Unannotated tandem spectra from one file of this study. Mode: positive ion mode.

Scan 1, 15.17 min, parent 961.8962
74.0034  700; 90.0311  733; 96.1268  626; 98.0536  721; 114.1359  999; 152.9082  752; 179.0172  759; 335.3197  841; 609.3467  800

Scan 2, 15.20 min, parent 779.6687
55.9619  102; 59.9157  93; 89.0123  103; 116.1437  572; 156.8487  99; 233.7334  119; 411.3217  455; 415.9518  118; 547.9555  115; 557.2795  110; 594.6710  134; 779.6658  999

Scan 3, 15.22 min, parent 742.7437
59.0495  64; 79.0218  54; 280.7995  62; 426.8331  77; 448.8124  85; 510.7677  456; 528.7793  999; 546.7864  528; 651.0927  73

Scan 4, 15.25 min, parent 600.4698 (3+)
133.0861  226; 177.1122  119; 284.8899  88; 386.8370  306; 404.8481  999; 415.2533  398; 600.4736  147

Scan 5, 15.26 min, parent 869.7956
82.9586  27; 120.0124  31; 307.3626  33; 627.8333  33; 707.7126  38; 869.7945  999

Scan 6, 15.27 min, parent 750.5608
88.1122  999

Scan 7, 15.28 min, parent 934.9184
88.1122  999; 91.3673  153

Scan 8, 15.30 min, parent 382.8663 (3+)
142.9482  103; 164.9301  682; 244.8959  63; 262.9071  191; 266.8783  451; 284.8890  999; 346.8444  45; 364.8551  55

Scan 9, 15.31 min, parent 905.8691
121.0790  876; 191.7755  798; 298.1649  999; 329.1884  795; 574.9053  998; 685.7520  930

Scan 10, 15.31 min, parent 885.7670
62.8837  819; 81.0034  803; 99.0658  864; 144.1269  842; 262.8187  914; 356.3892  859; 543.6873  999; 804.0927  992; 885.7753  984

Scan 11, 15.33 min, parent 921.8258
74.0966  118; 136.8780  63; 157.8713  70; 548.1820  85; 680.4949  90; 713.0245  78; 773.1104  79; 921.8267  999

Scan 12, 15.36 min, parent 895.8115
149.0976  42; 162.9701  46; 295.9219  54; 574.4730  54; 624.1907  48; 802.7433  60; 895.8093  999

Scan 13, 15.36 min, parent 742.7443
93.0793  80; 180.8466  57; 188.0335  65; 363.1057  75; 368.3323  71; 408.8190  103; 426.8315  105; 510.7655  568; 528.7784  999; 546.7878  772

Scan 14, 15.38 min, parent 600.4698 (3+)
133.0860  213; 177.1120  104; 221.1382  50; 284.8891  41; 386.8368  254; 404.8478  999; 415.2544  434; 600.4749  119

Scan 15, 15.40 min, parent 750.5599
88.1122  999; 369.3536  50

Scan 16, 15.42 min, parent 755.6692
70.9762  100; 79.9544  93; 81.9579  82; 84.9122  109; 387.3237  454; 755.6645  999

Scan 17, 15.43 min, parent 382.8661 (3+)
142.9482  83; 164.9302  663; 244.8970  56; 262.9069  173; 266.8784  436; 284.8890  999; 364.8549  47

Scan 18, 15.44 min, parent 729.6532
349.2367  197; 361.3079  404; 437.9629  190; 550.6653  213; 689.6027  190; 729.6457  999

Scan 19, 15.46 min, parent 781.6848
59.0494  319; 87.4366  247; 108.6453  265; 152.4893  246; 275.4221  267; 413.3369  398; 781.6816  999

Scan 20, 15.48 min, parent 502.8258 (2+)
88.1121  151; 164.9300  265; 266.8781  190; 284.8889  555; 306.8719  114; 368.8265  245; 382.8661  45; 386.8373  999; 404.8479  767

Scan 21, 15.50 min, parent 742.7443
59.0495  51; 154.0171  44; 357.2787  50; 426.8304  76; 446.3758  49; 472.5320  51; 477.8635  52; 510.7681  433; 528.7786  999; 546.7906  617; 551.9304  63

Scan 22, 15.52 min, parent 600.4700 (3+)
133.0859  269; 177.1121  143; 221.1382  46; 284.8900  46; 386.8370  244; 404.8480  999; 415.2538  451; 600.4734  113

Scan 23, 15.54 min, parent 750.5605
88.1122  999

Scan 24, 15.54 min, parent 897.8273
78.0139  33; 128.0846  35; 295.1514  39; 439.0010  41; 474.5150  40; 897.8253  999

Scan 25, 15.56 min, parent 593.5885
57.0339  455; 57.0703  664; 59.9540  71; 60.0858  62; 71.0858  999; 85.1014  650; 113.1321  80; 262.1578  87; 477.4410  97; 546.9589  108; 593.5916  611

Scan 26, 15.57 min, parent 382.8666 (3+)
142.9483  84; 164.9302  643; 244.8962  65; 262.9070  207; 266.8784  461; 284.8890  999; 346.8454  40; 364.8571  54

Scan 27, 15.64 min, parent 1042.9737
72.7460  209; 89.5134  213; 91.3747  999; 161.7363  230; 384.5731  209

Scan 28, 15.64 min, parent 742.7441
59.0495  54; 75.9722  46; 133.9728  49; 260.1036  64; 315.1787  56; 337.2577  67; 408.8162  71; 426.8296  118; 448.8094  74; 464.6560  71; 481.5527  63; 510.7650  503; 528.7767  999; 546.7894  539; 671.7675  56

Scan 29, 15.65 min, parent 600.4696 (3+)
133.0861  244; 177.1118  126; 284.8912  109; 386.8375  268; 404.8476  999; 415.2535  478; 600.4694  95

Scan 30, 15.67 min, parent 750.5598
88.1122  999

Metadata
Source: Homo sapiens
MS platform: Thermo Q Exactive Orbitrap
Genotype: THEM6 knockout 2 (CRISPR)
Strain: 22Rv1
Extract: butanol-methanol 1:1
Material: prostate cancer cells
Sample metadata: condition: 22rv1_T6_KO2; chromatography: Reversed phase; Acquity CSH C18 (100 x 2.1mm, 1.7um)
Dataset: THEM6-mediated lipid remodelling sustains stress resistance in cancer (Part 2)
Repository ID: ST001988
